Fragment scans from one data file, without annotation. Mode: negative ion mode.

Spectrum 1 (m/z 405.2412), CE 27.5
strong (>30%): 59.0137 61.9882 96.9601
medium (5-30%): 76.9617 153.9766 176.0199 301.1831

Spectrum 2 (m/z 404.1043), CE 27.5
strong (>30%): 61.9883
weak (<5%): 69.3094

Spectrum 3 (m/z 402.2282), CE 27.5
strong (>30%): 69.2111 69.2154
medium (5-30%): 58.4222 75.8298 77.7776 111.8611 117.1641 150.8686 154.3914 158.4307

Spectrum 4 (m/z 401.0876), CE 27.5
strong (>30%): 121.0295
medium (5-30%): 181.0658 225.0557 313.0715 357.0611 401.0870
weak (<5%): 59.0138 122.0329 125.0243 169.0138 314.0754

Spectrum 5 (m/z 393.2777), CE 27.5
strong (>30%): 70.0442 96.9601
medium (5-30%): 57.0213 57.8910 62.9611 287.7150

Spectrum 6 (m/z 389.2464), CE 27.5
strong (>30%): 59.0136 154.0220 189.8037 256.3029 326.9616

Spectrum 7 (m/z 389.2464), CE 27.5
strong (>30%): 59.0136 154.0220 189.8037 256.3029 326.9616

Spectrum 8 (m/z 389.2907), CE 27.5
strong (>30%): 59.0136 71.5195 71.5237
medium (5-30%): 50.3774 63.4629 64.7225 123.5477 274.1888

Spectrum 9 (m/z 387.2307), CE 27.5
strong (>30%): 59.0138 71.1646
medium (5-30%): 56.7300 57.3881 70.5924 71.4435 84.4703 131.4429 147.8894 165.4624 187.6010 275.3724

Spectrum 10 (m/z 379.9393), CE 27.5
strong (>30%): 61.9883 206.9745
medium (5-30%): 237.9270
weak (<5%): 78.9591 207.9759 295.9850 337.9959 338.9937

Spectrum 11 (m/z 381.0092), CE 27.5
strong (>30%): 59.0138 217.0029
medium (5-30%): 174.9924
weak (<5%): 132.9823 201.0257 218.0060

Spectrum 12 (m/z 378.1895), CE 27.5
strong (>30%): 61.9883
weak (<5%): 378.1892

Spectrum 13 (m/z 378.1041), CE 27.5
strong (>30%): 61.9883
weak (<5%): 59.0137

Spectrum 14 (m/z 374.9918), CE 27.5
strong (>30%): 59.0138 217.0030 254.8561
medium (5-30%): 61.9883 96.9599 174.9923 248.9591 302.9343
weak (<5%): 132.9815 166.9106 210.9004 218.0050 222.2251 258.8183 272.8677 314.9014 374.9933

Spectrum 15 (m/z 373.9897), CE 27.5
strong (>30%): 59.0138 201.0254
medium (5-30%): 61.9883 202.0267 217.0028 231.9776
weak (<5%): 157.0355 171.9736 174.9922 187.9892

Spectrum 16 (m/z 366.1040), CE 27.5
strong (>30%): 61.9883
medium (5-30%): 59.0138 96.9602 169.0139 306.1277
weak (<5%): 71.0136 101.0242 125.0246 134.0362 262.1452 273.0043

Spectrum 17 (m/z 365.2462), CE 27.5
strong (>30%): 59.0138 119.0424 180.1704 283.2642

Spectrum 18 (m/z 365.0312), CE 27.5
strong (>30%): 59.0138 201.0254
medium (5-30%): 118.9691 192.9584 202.0261 206.8242 207.9342 283.0269
weak (<5%): 61.9881 141.0171 217.0029 269.7315 322.9160

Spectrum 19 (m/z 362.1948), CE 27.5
strong (>30%): 61.9883
weak (<5%): 362.1960

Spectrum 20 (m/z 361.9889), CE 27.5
strong (>30%): 61.9883 219.9774
medium (5-30%): 59.0138
weak (<5%): 203.9996 217.0022 218.0056 220.9972 361.9866

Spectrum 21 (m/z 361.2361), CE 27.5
strong (>30%): 279.2328
medium (5-30%): 59.0138 280.2364 361.2356

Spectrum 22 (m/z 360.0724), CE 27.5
strong (>30%): 61.9883
medium (5-30%): 96.9600
weak (<5%): 58.9625 123.0088 125.0240 222.0110 273.0376 278.2241

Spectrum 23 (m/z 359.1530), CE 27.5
strong (>30%): 359.1534
weak (<5%): 161.0638 217.0710 261.0444 275.0590 277.0753 278.0767 357.1368

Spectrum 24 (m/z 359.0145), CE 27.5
strong (>30%): 59.0138 217.0028
medium (5-30%): 174.9923 201.0254 359.0149
weak (<5%): 61.9882 157.0355 202.0268 218.0062

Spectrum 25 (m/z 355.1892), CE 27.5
strong (>30%): 59.0137 61.9881 110.0413 171.1393 177.9599 233.1275 311.2580

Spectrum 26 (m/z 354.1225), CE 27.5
strong (>30%): 59.0138
medium (5-30%): 61.9882
weak (<5%): 92.9330 140.9116

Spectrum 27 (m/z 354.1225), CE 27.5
strong (>30%): 59.0138
medium (5-30%): 61.9882
weak (<5%): 92.9330 140.9116

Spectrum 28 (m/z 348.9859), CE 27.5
strong (>30%): 61.9883 206.9743
weak (<5%): 205.0005 205.9971 207.9751

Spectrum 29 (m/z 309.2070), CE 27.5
strong (>30%): 151.0763 197.1182 209.1552 291.1965
medium (5-30%): 57.0344 59.0137 95.9522 96.9600 111.0815 151.0401 152.0844 165.1282 181.1230 183.0121 193.1212 202.8752 209.0280 209.1193 247.2046 292.1995

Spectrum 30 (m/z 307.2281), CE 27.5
strong (>30%): 307.2277
weak (<5%): 59.0136 96.9603

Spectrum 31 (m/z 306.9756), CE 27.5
strong (>30%): 61.9883 164.9638
medium (5-30%): 206.9743 306.9738
weak (<5%): 136.9402 162.9912 163.9868 165.9644 178.9511

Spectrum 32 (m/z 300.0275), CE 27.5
strong (>30%): 255.0297 271.0246 300.0273
medium (5-30%): 227.0350 243.0297 272.0289
weak (<5%): 107.0138 108.0218 138.0562 148.0167 151.0037 199.0400 201.0190 211.0401 215.0348 226.0269 244.0338 254.0221 256.0336

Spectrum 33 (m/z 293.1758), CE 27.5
strong (>30%): 220.1468 221.1545 236.1052
medium (5-30%): 71.0138 177.0920 192.1151 205.1233 222.1579 237.1095 293.1755
weak (<5%): 59.0137 218.0939

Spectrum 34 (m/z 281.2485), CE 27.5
strong (>30%): 281.2484
weak (<5%): 69.8022 260.3126

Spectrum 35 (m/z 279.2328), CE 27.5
strong (>30%): 279.2327
weak (<5%): 59.0137 75.9637 96.9598 119.0137 135.0087 163.0037 165.0878

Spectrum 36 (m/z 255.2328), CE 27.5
strong (>30%): 255.2329
weak (<5%): 70.6599 97.0777

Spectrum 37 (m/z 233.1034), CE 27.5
strong (>30%): 149.0096 217.0720 233.1033
medium (5-30%): 59.0139 74.9907 134.9941 218.0733
weak (<5%): 150.0104 159.0851 161.0635

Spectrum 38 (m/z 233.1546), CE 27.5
strong (>30%): 233.1546
weak (<5%): 59.0138 217.1237

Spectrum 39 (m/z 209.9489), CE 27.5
strong (>30%): 61.9883
medium (5-30%): 209.9490

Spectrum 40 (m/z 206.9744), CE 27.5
strong (>30%): 61.9883
medium (5-30%): 206.9745

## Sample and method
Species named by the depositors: Calliandra haematocephala
Acquired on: Q Exactive
Data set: Reference metabolome of Calliandra haematocephala, several tissues, redundant spectra removed
